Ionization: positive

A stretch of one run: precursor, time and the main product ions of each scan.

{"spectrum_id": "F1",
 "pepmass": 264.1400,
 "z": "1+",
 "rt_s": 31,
 "mz": [84.9598, 97.0646, 134.0691, 194.9037, 204.1054, 212.9147, 212.9357, 218.1164, 222.0901, 222.8986, 228.1036, 240.9092, 240.9319, 246.1127, 246.1507, 247.1327],
 "abundance": [290, 43, 44, 59, 49, 171, 60, 50, 49, 452, 55, 999, 62, 77, 82, 215]}

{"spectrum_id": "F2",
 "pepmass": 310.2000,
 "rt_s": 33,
 "mz": [230.9681, 240.9523, 248.9785, 258.9628, 276.9731, 281.9785, 286.9574, 304.9678],
 "abundance": [106, 322, 102, 999, 142, 42, 167, 145]}

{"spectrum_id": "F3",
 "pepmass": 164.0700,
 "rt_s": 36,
 "mz": [82.0137, 100.0241, 118.0346, 123.0401, 141.0506, 146.0296],
 "abundance": [165, 999, 350, 86, 43, 25]}

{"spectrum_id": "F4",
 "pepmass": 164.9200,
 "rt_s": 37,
 "mz": [82.0138, 83.0144, 100.0242, 101.0249, 118.0347, 119.0188, 119.0357, 120.0805, 123.0405, 124.0413, 142.0347, 142.0521, 147.0911, 148.0755, 160.0451, 164.9202],
 "abundance": [16, 34, 111, 251, 36, 19, 90, 12, 9, 25, 33, 10, 35, 7, 7, 999]}

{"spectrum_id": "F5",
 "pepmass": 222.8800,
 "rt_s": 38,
 "mz": [91.0531, 92.0574, 96.9216, 103.0388, 135.0908, 145.0491, 161.1066, 163.0853, 164.9202, 179.1170, 181.9776, 187.1225, 191.1164, 199.9887, 205.0970, 205.1330],
 "abundance": [35, 34, 35, 25, 27, 22, 25, 23, 999, 26, 24, 44, 25, 23, 123, 452]}

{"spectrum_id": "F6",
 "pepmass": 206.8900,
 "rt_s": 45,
 "mz": [80.9478, 82.9449, 90.9764, 95.0853, 119.0855, 133.1007, 147.1165, 149.0964, 161.0956, 161.1322, 189.0529, 189.1031, 189.1402],
 "abundance": [999, 28, 140, 20, 22, 21, 22, 20, 25, 22, 25, 30, 28]}

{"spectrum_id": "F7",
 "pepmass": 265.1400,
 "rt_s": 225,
 "mz": [95.0489, 105.0696, 109.0646, 119.0852, 121.0645, 131.0852, 135.0800, 145.1008, 147.0800, 159.0801, 159.1165, 161.0957, 165.0907, 173.0957, 175.0748, 175.1110, 187.1111, 201.1267, 203.1057, 215.1176, 229.1200, 247.1345],
 "abundance": [426, 559, 487, 665, 508, 517, 904, 656, 615, 720, 648, 707, 489, 590, 858, 565, 836, 685, 665, 999, 561, 897]}

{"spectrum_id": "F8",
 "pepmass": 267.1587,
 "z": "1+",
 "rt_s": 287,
 "mz": [93.0697, 99.0439, 107.0853, 109.0646, 119.0852, 123.0801, 133.1008, 145.1008, 149.0958, 161.0958, 167.1063, 175.1113, 189.0907, 189.1268, 191.1062, 203.1062, 203.1427, 221.1165, 231.1372, 249.1106, 249.1472, 267.1555],
 "abundance": [96, 147, 115, 125, 118, 99, 119, 106, 121, 126, 98, 104, 100, 138, 100, 139, 108, 125, 199, 171, 227, 999]}

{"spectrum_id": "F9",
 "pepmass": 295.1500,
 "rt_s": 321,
 "mz": [93.0697, 95.0853, 99.0439, 107.0853, 109.0646, 111.0802, 119.0853, 123.0801, 125.0958, 133.1008, 135.0801, 137.0958, 149.0958, 157.1008, 159.1165, 161.0957, 201.1270, 231.1373, 259.1323, 259.1686, 277.1430, 295.1523],
 "abundance": [519, 553, 874, 680, 779, 386, 514, 608, 601, 425, 714, 423, 458, 475, 718, 423, 414, 575, 502, 414, 801, 999]}

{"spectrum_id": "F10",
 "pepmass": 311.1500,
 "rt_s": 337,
 "mz": [81.0699, 93.0697, 99.0439, 107.0853, 109.0646, 119.0852, 121.1009, 123.0801, 127.0751, 133.1008, 145.1009, 159.1166, 205.1219, 219.1373, 229.1219, 233.1169, 247.1321, 265.1419, 275.1273, 275.1630, 293.1373, 311.1467],
 "abundance": [496, 499, 505, 661, 606, 671, 461, 457, 502, 454, 478, 486, 489, 479, 509, 846, 938, 528, 867, 525, 999, 705]}

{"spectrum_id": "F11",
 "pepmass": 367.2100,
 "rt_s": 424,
 "mz": [81.0698, 93.0698, 95.0490, 95.0852, 105.0695, 107.0853, 109.0645, 109.1009, 119.0852, 121.1009, 123.0801, 133.1008, 135.0802, 145.1009, 149.0960, 159.1165, 167.1063, 179.1063, 285.1837, 307.1885, 331.1893, 349.2018],
 "abundance": [375, 545, 464, 435, 414, 732, 519, 472, 439, 406, 398, 496, 410, 446, 373, 398, 599, 453, 563, 486, 999, 833]}

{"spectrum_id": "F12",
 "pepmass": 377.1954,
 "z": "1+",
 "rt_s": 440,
 "mz": [81.0699, 93.0697, 95.0488, 95.0854, 105.0697, 107.0853, 109.0646, 109.1011, 111.0438, 119.0852, 121.0647, 121.1009, 131.0854, 133.1009, 135.0800, 145.1009, 159.1163, 313.1783, 341.1740, 359.1832, 359.2212, 377.1914],
 "abundance": [173, 233, 165, 235, 188, 263, 221, 170, 297, 241, 228, 173, 178, 186, 177, 194, 168, 253, 189, 244, 289, 999]}

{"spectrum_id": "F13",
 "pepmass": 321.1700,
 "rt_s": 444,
 "mz": [81.0699, 93.0697, 95.0854, 105.0697, 107.0853, 109.0645, 109.1010, 111.0802, 119.0853, 121.1009, 123.0801, 133.1008, 145.1009, 149.0958, 157.1008, 159.1165, 257.1521, 285.1478, 285.1838, 303.1578, 303.1943, 321.1666],
 "abundance": [305, 268, 370, 258, 379, 267, 284, 259, 342, 303, 250, 332, 321, 249, 254, 270, 364, 319, 340, 532, 437, 999]}

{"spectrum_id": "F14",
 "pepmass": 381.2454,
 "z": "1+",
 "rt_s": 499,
 "mz": [79.0541, 81.0698, 93.0697, 95.0853, 105.0697, 107.0853, 109.0646, 109.1009, 119.0852, 121.0645, 121.1008, 123.0801, 131.0851, 133.1007, 145.1008, 147.0801, 147.1164, 149.0961, 157.1008, 159.1167, 177.1269, 381.2484],
 "abundance": [131, 272, 294, 327, 223, 247, 148, 203, 206, 158, 228, 128, 134, 223, 215, 122, 159, 131, 121, 188, 171, 999]}

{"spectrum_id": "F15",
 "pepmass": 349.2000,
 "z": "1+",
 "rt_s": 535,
 "mz": [81.0699, 93.0698, 95.0854, 105.0697, 107.0853, 109.0646, 109.1010, 119.0853, 121.1010, 123.0801, 133.1008, 145.1008, 147.1163, 159.1163, 173.1321, 285.1842, 303.1978, 313.1785, 331.1882, 331.2263, 332.1935, 349.1953],
 "abundance": [273, 237, 312, 237, 294, 188, 317, 298, 279, 203, 241, 263, 205, 208, 187, 272, 205, 295, 439, 199, 189, 999]}

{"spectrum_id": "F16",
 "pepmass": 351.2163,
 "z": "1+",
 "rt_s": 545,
 "mz": [81.0699, 93.0697, 95.0853, 105.0696, 107.0853, 109.1009, 119.0853, 121.1009, 123.0802, 133.1008, 135.1165, 145.1009, 147.1165, 149.0957, 157.1009, 159.1165, 173.1319, 175.1477, 287.2000, 291.1360, 315.1942, 333.2030],
 "abundance": [633, 465, 925, 486, 999, 656, 605, 628, 361, 622, 363, 585, 381, 420, 358, 540, 429, 400, 740, 370, 625, 975]}

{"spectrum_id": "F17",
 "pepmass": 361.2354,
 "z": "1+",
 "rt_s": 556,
 "mz": [81.0699, 93.0697, 95.0853, 105.0697, 107.0853, 109.0645, 109.1010, 119.0852, 121.1009, 131.0850, 133.1008, 135.1166, 145.1008, 147.1165, 149.0957, 157.1010, 159.1164, 325.2159, 326.1837, 343.1873, 343.2253, 361.2346],
 "abundance": [84, 73, 103, 57, 93, 50, 90, 73, 79, 56, 69, 47, 61, 56, 53, 50, 71, 76, 65, 75, 110, 999]}

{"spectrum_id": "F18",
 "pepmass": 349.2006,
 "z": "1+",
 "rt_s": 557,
 "mz": [81.0698, 93.0698, 95.0853, 105.0696, 107.0853, 109.0646, 109.1009, 119.0852, 121.1008, 123.0801, 133.1009, 145.1009, 147.1166, 159.1166, 173.1321, 189.1268, 285.1843, 286.1890, 313.2149, 331.1870, 331.2265, 332.1949],
 "abundance": [580, 460, 782, 510, 999, 455, 797, 628, 596, 449, 526, 524, 496, 586, 458, 563, 565, 645, 501, 890, 552, 634]}
